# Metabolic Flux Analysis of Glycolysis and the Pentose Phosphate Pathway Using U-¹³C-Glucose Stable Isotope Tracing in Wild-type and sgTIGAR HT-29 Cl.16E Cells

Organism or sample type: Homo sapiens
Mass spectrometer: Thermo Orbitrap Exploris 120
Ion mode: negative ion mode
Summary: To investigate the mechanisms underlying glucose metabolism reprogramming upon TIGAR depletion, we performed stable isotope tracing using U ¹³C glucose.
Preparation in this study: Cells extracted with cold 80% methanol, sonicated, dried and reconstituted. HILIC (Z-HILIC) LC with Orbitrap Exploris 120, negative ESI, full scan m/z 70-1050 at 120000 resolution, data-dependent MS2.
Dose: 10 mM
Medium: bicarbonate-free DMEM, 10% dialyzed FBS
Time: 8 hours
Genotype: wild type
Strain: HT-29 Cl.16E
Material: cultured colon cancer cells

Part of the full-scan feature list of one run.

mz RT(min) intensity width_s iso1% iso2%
139.0434 4.09 6.7e6 2 - -
124.0074 4.09 3.5e6 1 - -
88.0404 4.11 3.0e6 1 - -
91.0505 4.11 6.3e6 1 - -
286.9779 4.11 3.9e6 2 4 7
139.0434 4.12 1.4e7 2 - -
135.0299 4.12 6.8e6 2 5 2
77.0155 4.12 2.2e6 3 - -
79.9574 4.13 6.3e6 2 - -
124.0074 4.14 2.2e8 1 0 4
271.0037 4.14 5.5e7 1 4 9
88.0403 4.14 1.9e7 2 5 12
208.9848 4.14 7.0e6 1 - -
125.0106 4.14 4.7e6 1 - -
436.1127 4.14 3.1e6 1 - -
447.1496 4.14 2.9e6 1 - -
238.0466 4.14 3.1e7 1 - -
141.0166 4.14 2.5e7 1 4 -
277.0583 4.14 2.5e7 1 - -
205.0897 4.14 1.8e7 1 - -
173.0530 4.14 8.5e6 1 - -
130.0619 4.14 8.2e6 1 - -
244.1016 4.14 7.8e6 1 - -
283.1132 4.14 4.8e6 1 - -
235.0365 4.14 4.3e6 1 - -
265.0470 4.14 3.2e6 1 - -
91.0504 4.15 6.2e7 2 - -
533.1028 4.15 3.0e6 1 - -
583.0690 4.15 1.7e7 1 15 -
419.0629 4.15 1.7e7 1 - -
206.0104 4.15 1.5e7 1 6 6
337.0599 4.15 1.5e7 1 - -
501.0660 4.15 1.4e7 1 14 -
212.0653 4.15 1.1e7 1 5 -
452.0198 4.15 9.8e6 1 - -
534.0229 4.15 9.7e6 1 - -
370.0166 4.15 8.4e6 1 - -
255.0567 4.15 6.4e6 1 - -
288.0136 4.15 4.4e6 1 - -
170.0435 4.15 3.1e6 1 - -
